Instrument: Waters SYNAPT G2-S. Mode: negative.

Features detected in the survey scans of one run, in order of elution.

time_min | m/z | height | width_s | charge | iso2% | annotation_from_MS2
3.69 | 273.007 | 7.0e3 | 17 | - | - |
3.69 | 313.092 | 6.4e3 | 37 | - | - |
3.69 | 265.105 | 5.1e3 | 20 | - | - |
3.69 | 207.064 | 4.9e3 | 17 | - | - |
3.69 | 431.096 | 4.1e3 | 17 | - | - |
3.69 | 174.956 | 3.1e3 | 57 | - | - |
3.69 | 471.184 | 2.5e3 | 45 | - | - |
3.75 | 193.051 | 8.3e3 | 13 | - | - |
3.75 | 409.113 | 7.7e3 | 20 | - | - |
3.75 | 413.144 | 6.3e3 | 20 | - | - |
3.75 | 447.222 | 4.5e3 | 35 | 1 | - |
3.75 | 383.169 | 3.0e3 | 15 | - | - |
3.83 | 397.148 | 1.1e6 | 12 | 1 | - | C19H25O9-
3.83 | 817.284 | 1.3e5 | 12 | 1 | - |
3.83 | 175.024 | 8.8e4 | 15 | 1 | - |
3.83 | 465.135 | 7.7e4 | 15 | - | - | C20H26NaO11-
3.83 | 795.303 | 5.1e4 | 12 | - | - | C38H51O18-
3.83 | 113.024 | 3.8e4 | 15 | 1 | - |
3.83 | 459.148 | 2.8e4 | 12 | - | - |
3.83 | 385.167 | 1.6e4 | 12 | - | - |
3.83 | 450.059 | 8.3e3 | 15 | 1 | - |
3.83 | 481.130 | 8.2e3 | 20 | - | - |
3.83 | 221.118 | 4.5e3 | 20 | - | - |
3.83 | 325.092 | 3.8e3 | 24 | - | - |
3.83 | 517.100 | 3.7e3 | 20 | - | - |
3.83 | 283.116 | 3.3e3 | 20 | - | - |
3.83 | 131.035 | 3.3e3 | 15 | - | - |
3.83 | 133.014 | 3.2e3 | 17 | - | - |
3.83 | 379.138 | 2.7e3 | 12 | - | - |
3.83 | 455.107 | 2.6e3 | 15 | - | - |
3.83 | 473.127 | 2.4e3 | 25 | - | - |
3.83 | 497.072 | 2.0e3 | 24 | - | - |
3.89 | 467.142 | 4.0e3 | 40 | 1 | - |
3.89 | 453.138 | 3.3e3 | 20 | - | - |
3.89 | 449.200 | 2.6e3 | 17 | - | - |
3.89 | 534.125 | 2.3e3 | 25 | 1 | - |
3.89 | 377.143 | 2.1e3 | 20 | - | - |
3.95 | 359.132 | 1.5e4 | 15 | - | - |
3.95 | 183.102 | 8.4e3 | 15 | - | - |
3.95 | 429.173 | 4.9e3 | 12 | - | - |
3.95 | 273.074 | 4.3e3 | 24 | - | - |
3.95 | 427.120 | 4.0e3 | 15 | - | - |
3.95 | 201.022 | 3.9e3 | 15 | - | - |
3.95 | 457.132 | 2.9e3 | 12 | - | - |
3.95 | 191.071 | 2.2e3 | 24 | - | - |
4.03 | 217.017 | 5.4e4 | 13 | 1 | - | C8H9O5S-
4.03 | 273.043 | 9.8e3 | 15 | - | - |
4.03 | 257.078 | 7.3e3 | 32 | - | - |
4.03 | 137.060 | 5.7e3 | 13 | - | - |
4.03 | 249.113 | 3.1e3 | 24 | - | - |
4.08 | 419.131 | 4.8e3 | 24 | - | - |
4.08 | 481.107 | 2.7e3 | 24 | - | - |
4.08 | 341.033 | 2.2e3 | 17 | - | - |
4.16 | 397.149 | 8.7e5 | 17 | 1 | - | C19H25O9-
4.16 | 817.285 | 1.5e5 | 12 | 1 | 9 |
4.16 | 193.035 | 1.1e5 | 12 | 1 | - | C6H9O7-
4.16 | 831.263 | 2.4e4 | 13 | 1 | 7 |
4.16 | 221.118 | 2.1e4 | 17 | - | - |
4.16 | 797.309 | 1.6e4 | 20 | - | - |
4.16 | 809.282 | 1.5e4 | 13 | 1 | 11 |
4.16 | 466.139 | 1.5e4 | 17 | - | - |
4.16 | 533.123 | 9.1e3 | 17 | - | - |
4.16 | 177.128 | 8.2e3 | 28 | - | - |
4.16 | 409.112 | 7.8e3 | 17 | - | - |
4.16 | 848.215 | 7.8e3 | 28 | 1 | - |
4.16 | 829.248 | 7.6e3 | 20 | - | - |
4.16 | 496.065 | 6.8e3 | 24 | - | - |
4.16 | 497.072 | 6.2e3 | 17 | 1 | 20 |
4.16 | 265.107 | 4.1e3 | 21 | - | - |
4.16 | 601.110 | 3.3e3 | 20 | - | - |
4.16 | 400.157 | 3.3e3 | 12 | - | - |
4.16 | 431.093 | 3.1e3 | 17 | - | - |
4.16 | 765.289 | 2.9e3 | 17 | 1 | - |
4.16 | 103.003 | 2.0e3 | 21 | - | - |
4.22 | 187.097 | 3.8e4 | 17 | - | - | C9H15O4-
4.22 | 209.079 | 1.4e4 | 20 | - | - |
4.22 | 447.185 | 3.4e3 | 17 | - | - |
4.22 | 241.107 | 2.1e3 | 37 | - | - |
4.30 | 411.128 | 1.8e6 | 15 | 1 | 3 | C19H23O10-
4.30 | 433.109 | 2.0e5 | 15 | 1 | 3 | C19H22NaO10-
4.30 | 845.242 | 1.3e5 | 15 | 1 | 11 |
4.30 | 292.118 | 1.7e4 | 20 | - | - |
4.30 | 471.184 | 1.1e4 | 15 | - | - |
4.30 | 501.096 | 9.3e3 | 15 | 1 | 12 |
4.30 | 464.038 | 7.8e3 | 15 | 1 | - |
4.30 | 259.027 | 7.1e3 | 12 | - | - |
4.30 | 511.052 | 6.5e3 | 15 | 1 | 10 |
4.30 | 271.094 | 4.4e3 | 15 | - | - |
4.30 | 449.082 | 4.1e3 | 15 | 1 | - |
4.30 | 191.107 | 3.8e3 | 15 | - | - |
4.30 | 495.079 | 3.1e3 | 15 | - | - |
4.30 | 393.117 | 2.9e3 | 20 | - | - |
4.30 | 507.146 | 2.2e3 | 12 | - | - |
4.30 | 510.044 | 2.1e3 | 15 | - | - |
4.30 | 531.074 | 2.0e3 | 15 | - | - |
4.36 | 329.105 | 1.5e4 | 12 | - | - |
4.36 | 481.242 | 3.7e3 | 20 | 1 | - |
4.36 | 396.109 | 2.9e3 | 20 | - | - |
4.42 | 389.089 | 9.7e3 | 12 | - | - |
4.42 | 385.147 | 3.6e3 | 37 | 1 | - |
4.42 | 243.123 | 2.9e3 | 20 | - | - |
4.42 | 349.186 | 2.6e3 | 28 | - | - |
4.50 | 269.150 | 6.9e5 | 13 | 1 | 1 | C13H21N2O4-
4.50 | 495.221 | 1.4e5 | 25 | - | - |
4.50 | 337.137 | 2.7e4 | 17 | - | - | C14H22N2NaO6-
4.50 | 145.061 | 1.3e4 | 20 | - | - |
4.50 | 409.112 | 7.9e3 | 17 | - | - |
4.50 | 361.149 | 5.8e3 | 20 | - | - |
4.50 | 403.195 | 4.5e3 | 28 | - | - |
4.50 | 389.143 | 2.6e3 | 17 | - | - |
4.50 | 431.094 | 2.5e3 | 17 | - | - |
4.56 | 345.154 | 2.6e6 | 13 | 1 | 2 | C16H25O8-
4.56 | 411.128 | 7.2e5 | 12 | 1 | - | C19H23O10-
4.56 | 713.297 | 1.3e5 | 24 | - | - |
4.56 | 405.175 | 9.0e4 | 12 | - | - |
4.56 | 779.269 | 6.3e4 | 28 | 1 | 18 |
4.56 | 113.024 | 4.4e4 | 12 | 1 | - |
4.56 | 757.287 | 2.7e4 | 28 | - | - |
4.56 | 485.164 | 2.2e4 | 12 | - | - |
4.56 | 801.251 | 1.5e4 | 24 | 1 | - |
4.56 | 445.078 | 1.2e4 | 20 | - | - |
4.56 | 235.097 | 1.2e4 | 17 | - | - |
4.56 | 765.290 | 9.6e3 | 25 | - | - |
4.56 | 744.225 | 9.6e3 | 24 | - | - |
4.56 | 191.107 | 7.4e3 | 12 | - | - |
4.56 | 795.240 | 6.8e3 | 32 | - | - |
4.56 | 103.003 | 3.0e3 | 20 | - | - |
4.56 | 189.092 | 2.4e3 | 17 | - | - |
4.56 | 361.185 | 2.3e3 | 25 | - | - |
4.56 | 285.133 | 2.3e3 | 24 | - | - |
4.56 | 157.013 | 2.0e3 | 20 | - | - |
4.64 | 175.024 | 1.8e5 | 12 | 1 | - |
4.64 | 397.149 | 1.5e5 | 12 | 1 | 3 | C19H25O9-
4.64 | 845.243 | 6.6e4 | 12 | 1 | 15 |
4.64 | 823.262 | 2.5e4 | 17 | 1 | 12 | C38H47O20-
4.64 | 193.035 | 2.5e4 | 12 | - | - |
4.64 | 831.264 | 2.1e4 | 12 | - | - |
4.64 | 465.135 | 2.0e4 | 17 | 1 | - |
4.64 | 257.079 | 9.7e3 | 17 | 1 | - |
4.64 | 511.051 | 6.7e3 | 12 | 1 | - |
4.64 | 201.022 | 6.2e3 | 21 | - | - |
4.64 | 221.118 | 6.2e3 | 25 | - | - |
4.64 | 510.044 | 6.0e3 | 17 | - | - |
4.64 | 385.185 | 4.3e3 | 21 | - | - |
4.64 | 193.050 | 3.4e3 | 21 | - | - |
4.64 | 495.079 | 2.6e3 | 17 | - | - |
4.64 | 497.072 | 2.4e3 | 32 | - | - |
4.64 | 445.205 | 2.3e3 | 17 | - | - |
4.70 | 501.097 | 8.3e3 | 17 | - | - |
4.70 | 383.152 | 5.9e3 | 25 | - | - |
4.70 | 217.017 | 5.4e3 | 12 | - | - |
4.70 | 427.156 | 4.8e3 | 25 | 1 | - |
4.70 | 569.084 | 3.2e3 | 40 | 1 | - |
4.70 | 616.275 | 2.6e3 | 21 | - | - |
4.78 | 319.191 | 5.7e4 | 24 | 1 | - | C19H27O4-
4.78 | 383.170 | 4.9e3 | 25 | - | - |
4.78 | 399.184 | 4.1e3 | 20 | - | - |
4.78 | 267.124 | 2.9e3 | 23 | - | - |
4.78 | 363.165 | 2.6e3 | 24 | 1 | - |
4.78 | 269.139 | 2.2e3 | 23 | - | - |
4.83 | 345.155 | 1.1e6 | 16 | 1 | - |
4.83 | 413.141 | 8.6e4 | 28 | 1 | - |
4.83 | 481.130 | 9.9e3 | 25 | 1 | - |
4.83 | 509.238 | 9.2e3 | 12 | 1 | - |
4.83 | 549.117 | 4.9e3 | 25 | - | - |
4.83 | 429.110 | 3.7e3 | 37 | - | - |
4.83 | 490.076 | 3.0e3 | 37 | - | - |
4.83 | 403.114 | 2.7e3 | 33 | - | - |
4.83 | 465.108 | 2.7e3 | 32 | - | - |
4.83 | 494.053 | 2.5e3 | 25 | - | - |
4.83 | 617.102 | 2.2e3 | 20 | - | - |
4.89 | 389.091 | 4.6e4 | 12 | 1 | - |
4.89 | 411.073 | 8.4e3 | 12 | 1 | - |
4.89 | 329.069 | 4.8e3 | 12 | - | - |
4.97 | 314.141 | 9.3e3 | 28 | 1 | - |
4.97 | 409.113 | 6.7e3 | 16 | - | - |
4.97 | 431.095 | 6.0e3 | 21 | - | - |
4.97 | 247.059 | 4.6e3 | 25 | - | - |
4.97 | 283.118 | 2.5e3 | 25 | - | - |
5.03 | 385.186 | 7.9e3 | 28 | 1 | - |
5.03 | 513.233 | 7.9e3 | 16 | - | - |
5.03 | 381.137 | 4.7e3 | 13 | - | - |
5.03 | 338.069 | 4.4e3 | 13 | - | - |
5.03 | 387.165 | 4.4e3 | 16 | 1 | - |
5.03 | 191.035 | 3.8e3 | 23 | - | - |
5.03 | 185.118 | 3.4e3 | 16 | - | - |
5.03 | 535.215 | 2.2e3 | 16 | - | - |
5.11 | 243.124 | 1.3e4 | 16 | 1 | - | C12H19O5-
5.11 | 343.085 | 1.2e4 | 13 | - | - |
5.11 | 425.181 | 9.9e3 | 16 | - | - |
5.11 | 265.105 | 6.9e3 | 16 | - | - | C12H18NaO5-
5.11 | 229.017 | 4.8e3 | 13 | - | - |
5.11 | 433.207 | 2.8e3 | 28 | - | - |
5.17 | 477.103 | 5.5e4 | 20 | 1 | - | C22H21O12-
5.17 | 499.084 | 1.7e4 | 16 | 1 | - |
5.17 | 455.154 | 5.9e3 | 16 | - | - |
5.17 | 273.170 | 4.5e3 | 20 | - | - |
5.17 | 217.087 | 4.5e3 | 16 | - | - |
5.17 | 361.150 | 4.4e3 | 16 | 1 | - |
5.17 | 263.128 | 3.5e3 | 25 | - | - |
5.17 | 567.071 | 2.8e3 | 16 | - | - |
5.25 | 397.149 | 8.8e4 | 12 | 1 | - |
5.25 | 419.131 | 2.2e4 | 12 | - | - |
5.25 | 155.107 | 2.6e3 | 36 | - | - |
5.30 | 174.956 | 4.1e3 | 80 | - | - |
5.36 | 509.236 | 7.0e3 | 12 | - | - |
5.44 | 405.176 | 3.6e3 | 20 | - | - |
5.44 | 145.931 | 2.7e3 | 80 | - | - |
5.44 | 112.986 | 2.5e3 | 65 | - | - |
5.44 | 239.903 | 2.0e3 | 76 | - | - |
5.50 | 199.097 | 6.8e3 | 16 | 1 | - |
5.50 | 221.079 | 5.5e3 | 16 | - | - |
5.50 | 409.184 | 3.1e3 | 13 | - | - |
5.58 | 445.187 | 4.5e3 | 13 | - | - |
5.58 | 383.133 | 2.4e3 | 16 | - | - |
5.63 | 439.159 | 1.3e5 | 13 | 1 | 4 | C21H27O10-
5.63 | 461.141 | 2.9e4 | 16 | - | - |
5.63 | 313.107 | 1.0e4 | 20 | - | - | C18H17O5-
5.63 | 473.143 | 7.6e3 | 13 | - | - |
5.63 | 407.190 | 3.0e3 | 20 | - | - |
5.71 | 397.149 | 2.5e5 | 15 | - | - | C19H25O9-
5.71 | 377.180 | 4.5e3 | 20 | - | - |
5.71 | 450.061 | 3.3e3 | 15 | - | - |
5.77 | 347.171 | 5.5e4 | 12 | 1 | - |
5.77 | 383.170 | 1.6e4 | 25 | - | - |
5.77 | 429.176 | 1.1e4 | 17 | - | - |
5.77 | 415.158 | 7.3e3 | 20 | - | - |
5.77 | 385.185 | 4.3e3 | 24 | - | - |
5.77 | 400.143 | 2.6e3 | 15 | - | - |
5.77 | 375.165 | 2.1e3 | 20 | - | - |
5.77 | 451.157 | 2.1e3 | 17 | - | - |
5.83 | 401.144 | 3.9e3 | 20 | - | - |
5.83 | 385.149 | 3.8e3 | 24 | - | - |
5.91 | 198.113 | 6.9e4 | 17 | - | - |
5.91 | 305.100 | 6.0e3 | 44 | - | - |
5.91 | 363.165 | 4.3e3 | 49 | - | - |
5.91 | 409.147 | 2.8e3 | 28 | - | - |
5.97 | 397.150 | 6.2e5 | 13 | 1 | - | C19H25O9-
5.97 | 193.035 | 9.6e4 | 13 | - | - |
5.97 | 465.136 | 7.0e4 | 13 | 1 | - | C20H26NaO11-
5.97 | 175.025 | 5.9e4 | 17 | 1 | - |
5.97 | 343.085 | 4.6e4 | 17 | - | - |
5.97 | 221.118 | 2.6e4 | 17 | 1 | - |
5.97 | 113.024 | 2.6e4 | 17 | 1 | - |
5.97 | 345.155 | 1.7e4 | 25 | - | - |
5.97 | 177.128 | 1.4e4 | 34 | - | - |
5.97 | 387.165 | 1.3e4 | 17 | 1 | - |
5.97 | 199.097 | 9.7e3 | 25 | - | - |
5.97 | 533.123 | 7.1e3 | 13 | - | - |
5.97 | 449.202 | 5.5e3 | 32 | - | - |
5.97 | 461.201 | 2.9e3 | 29 | - | - |
5.97 | 103.004 | 2.0e3 | 28 | - | - |
6.05 | 445.207 | 3.0e4 | 22 | - | - |
6.05 | 317.124 | 1.4e4 | 17 | - | - |
6.05 | 309.134 | 1.3e4 | 29 | - | - |
6.05 | 361.149 | 7.8e3 | 25 | - | - |
6.05 | 609.250 | 6.9e3 | 17 | 1 | - |
6.05 | 363.202 | 6.0e3 | 25 | 1 | - |
6.05 | 381.137 | 5.5e3 | 13 | - | - |
6.05 | 183.103 | 3.5e3 | 64 | - | - |
6.05 | 281.102 | 2.2e3 | 36 | - | - |
6.05 | 331.117 | 2.1e3 | 37 | - | - |
6.11 | 503.191 | 9.4e4 | 17 | - | - |
6.11 | 411.201 | 4.5e4 | 17 | 1 | - |
6.11 | 431.227 | 3.5e4 | 29 | - | - |
6.11 | 201.113 | 2.7e4 | 17 | - | - |
6.11 | 439.160 | 1.9e4 | 13 | 1 | - |
6.11 | 509.238 | 1.7e4 | 17 | - | - |
6.11 | 453.175 | 1.2e4 | 17 | - | - |
6.11 | 223.095 | 7.7e3 | 20 | - | - |
6.11 | 505.201 | 7.1e3 | 20 | - | - |
6.11 | 479.189 | 5.0e3 | 17 | - | - |
6.11 | 499.214 | 3.5e3 | 17 | - | - |
6.11 | 475.217 | 3.1e3 | 29 | 1 | - |
6.11 | 407.190 | 3.1e3 | 13 | - | - |
6.11 | 507.148 | 2.5e3 | 20 | - | - |
6.11 | 413.142 | 2.2e3 | 25 | - | - |
6.11 | 461.144 | 2.2e3 | 32 | - | - |
6.11 | 403.160 | 2.1e3 | 34 | - | - |
6.19 | 289.105 | 5.4e4 | 12 | 1 | - |
6.19 | 383.152 | 3.6e4 | 12 | - | - |
6.19 | 431.191 | 2.0e4 | 15 | 1 | - |
6.19 | 497.238 | 1.4e4 | 29 | - | - |
6.19 | 387.201 | 5.2e3 | 25 | - | - |
6.19 | 537.232 | 4.7e3 | 24 | 1 | - |
6.19 | 481.199 | 3.9e3 | 12 | - | - |
6.19 | 315.144 | 3.3e3 | 37 | - | - |
6.25 | 462.178 | 1.8e4 | 25 | - | - |
6.25 | 395.133 | 1.4e4 | 12 | - | - |
6.25 | 509.273 | 1.0e4 | 16 | - | - |
6.25 | 527.284 | 6.6e3 | 20 | - | - |
6.25 | 267.123 | 6.1e3 | 24 | - | - |
6.25 | 246.074 | 5.1e3 | 32 | 2 | - |
6.25 | 390.183 | 4.8e3 | 17 | - | - |
6.25 | 548.305 | 4.8e3 | 17 | - | - |
6.25 | 273.170 | 3.6e3 | 24 | - | - |
6.25 | 253.144 | 2.5e3 | 24 | - | - |
6.31 | 433.206 | 1.6e5 | 16 | 1 | - |
6.31 | 541.263 | 1.2e5 | 20 | - | - |
6.31 | 525.268 | 1.0e5 | 16 | - | - |
6.31 | 213.113 | 5.5e4 | 16 | - | - | C11H17O4-
6.31 | 455.188 | 2.5e4 | 16 | 1 | - |
6.31 | 483.258 | 1.1e4 | 17 | - | - |
6.31 | 425.180 | 5.2e3 | 24 | - | - |
6.31 | 441.158 | 2.9e3 | 29 | - | - |
6.31 | 233.080 | 2.1e3 | 25 | - | - |
6.39 | 539.248 | 1.9e5 | 25 | 1 | - |
6.39 | 235.097 | 1.7e5 | 12 | - | - |
6.39 | 352.085 | 7.9e4 | 13 | 1 | - | C16H18NO6S-
6.39 | 511.253 | 5.4e4 | 17 | 1 | 6 |
6.39 | 544.288 | 2.3e4 | 34 | - | - |
6.39 | 523.253 | 1.8e4 | 17 | - | - |
6.39 | 509.237 | 1.5e4 | 25 | 1 | - |
6.39 | 377.217 | 6.3e3 | 25 | 1 | - |
6.39 | 473.204 | 5.2e3 | 17 | - | - |
6.39 | 328.147 | 5.0e3 | 24 | - | - |
6.39 | 333.206 | 4.2e3 | 36 | - | - |
6.39 | 349.185 | 2.8e3 | 29 | - | - |
6.39 | 415.232 | 2.6e3 | 24 | - | - |
6.45 | 481.243 | 3.3e5 | 13 | 1 | - | C25H37O9-
6.45 | 464.300 | 3.3e4 | 24 | - | - |
6.45 | 391.196 | 2.6e4 | 17 | 1 | - |
6.45 | 341.123 | 2.4e4 | 17 | 1 | - |
6.45 | 165.092 | 8.3e3 | 22 | - | - |
6.45 | 413.179 | 8.2e3 | 29 | 1 | - |
6.45 | 409.110 | 5.9e3 | 17 | - | - |
6.45 | 477.232 | 5.5e3 | 17 | - | - |
6.45 | 291.123 | 4.9e3 | 41 | - | - |
6.45 | 469.169 | 3.5e3 | 36 | - | - |
6.45 | 447.222 | 2.2e3 | 49 | - | - |
6.53 | 385.168 | 3.4e4 | 17 | 1 | 55 |
6.53 | 319.190 | 3.0e4 | 29 | - | - |
6.53 | 113.024 | 1.6e4 | 25 | - | - |
6.53 | 429.175 | 1.3e4 | 17 | 1 | - |
6.53 | 167.107 | 1.2e4 | 22 | - | - |
6.53 | 523.216 | 7.0e3 | 34 | - | - |
6.53 | 225.113 | 5.4e3 | 17 | - | - |
6.53 | 477.212 | 3.9e3 | 20 | - | - |
6.53 | 463.252 | 3.4e3 | 24 | - | - |
6.53 | 403.196 | 2.9e3 | 34 | - | - |
6.53 | 451.156 | 2.7e3 | 25 | - | - |
6.53 | 417.175 | 2.7e3 | 24 | - | - |
6.53 | 255.160 | 2.3e3 | 37 | - | - |
6.53 | 247.096 | 2.1e3 | 32 | - | - |
6.53 | 265.143 | 2.1e3 | 13 | - | - |
6.59 | 479.226 | 8.4e4 | 17 | 1 | - |
6.59 | 343.138 | 7.4e4 | 20 | 1 | - |
6.59 | 389.180 | 4.2e4 | 17 | 1 | - |
6.59 | 411.201 | 3.5e4 | 17 | 1 | - |
6.59 | 272.128 | 2.3e4 | 25 | - | - |
6.59 | 411.125 | 1.9e4 | 13 | - | - |
6.59 | 317.159 | 1.4e4 | 20 | 1 | - |
6.59 | 429.211 | 1.2e4 | 20 | 1 | - |
6.59 | 505.263 | 7.1e3 | 17 | 1 | - |
6.59 | 527.283 | 6.1e3 | 20 | - | - |
6.59 | 411.162 | 5.5e3 | 17 | 1 | - |
6.59 | 547.214 | 4.9e3 | 29 | - | - |
6.59 | 443.191 | 4.5e3 | 20 | 1 | - |
6.59 | 687.283 | 3.5e3 | 20 | - | - |
6.59 | 627.335 | 2.6e3 | 20 | - | - |
6.59 | 387.237 | 2.2e3 | 29 | - | - |
6.67 | 543.207 | 5.6e5 | 20 | 1 | 5 | C25H35O13-
6.67 | 329.160 | 4.9e4 | 20 | 1 | - |
6.67 | 229.053 | 3.8e4 | 16 | - | - |
6.67 | 611.193 | 3.0e4 | 20 | - | - |
6.67 | 337.077 | 1.1e4 | 25 | - | - |
6.67 | 331.139 | 8.4e3 | 16 | - | - |
6.67 | 397.147 | 7.5e3 | 20 | - | - |
6.67 | 507.222 | 4.6e3 | 24 | 1 | - |
6.67 | 367.211 | 4.0e3 | 16 | - | - |
6.67 | 491.226 | 2.2e3 | 25 | - | - |
6.73 | 289.105 | 4.5e4 | 25 | - | - |
6.73 | 427.196 | 3.3e4 | 20 | 1 | - |
6.73 | 415.196 | 2.0e4 | 20 | 1 | - |
6.73 | 305.159 | 1.1e4 | 20 | - | - |
6.73 | 527.248 | 9.8e3 | 17 | - | - |
6.73 | 227.128 | 7.8e3 | 17 | - | - |
6.73 | 249.112 | 5.5e3 | 17 | - | - |
6.73 | 529.263 | 5.1e3 | 20 | - | - |
6.73 | 215.129 | 4.1e3 | 20 | - | - |
6.73 | 437.178 | 3.5e3 | 29 | - | - |
6.73 | 467.228 | 2.5e3 | 29 | - | - |
6.79 | 435.222 | 4.1e4 | 16 | 1 | - |
6.79 | 413.216 | 1.1e4 | 24 | 1 | - |
6.79 | 271.155 | 9.0e3 | 16 | - | - |
6.79 | 457.205 | 8.1e3 | 16 | 1 | - |
6.79 | 592.346 | 6.4e3 | 24 | - | - |
6.79 | 515.284 | 3.0e3 | 16 | - | - |
6.79 | 483.218 | 2.7e3 | 29 | - | - |
6.79 | 557.185 | 2.6e3 | 20 | - | - |
6.79 | 349.200 | 2.2e3 | 29 | - | - |
6.87 | 331.176 | 1.6e6 | 17 | 1 | - |
6.87 | 399.162 | 6.9e4 | 17 | - | - |
6.87 | 222.113 | 3.7e4 | 20 | - | - |
6.87 | 509.274 | 1.9e4 | 17 | 1 | - |
6.87 | 565.300 | 1.8e4 | 20 | - | - |
6.87 | 407.279 | 1.6e4 | 29 | - | - |
6.87 | 367.139 | 6.7e3 | 20 | - | - |
6.87 | 313.165 | 4.5e3 | 20 | - | - |
6.87 | 263.128 | 4.1e3 | 13 | - | - |
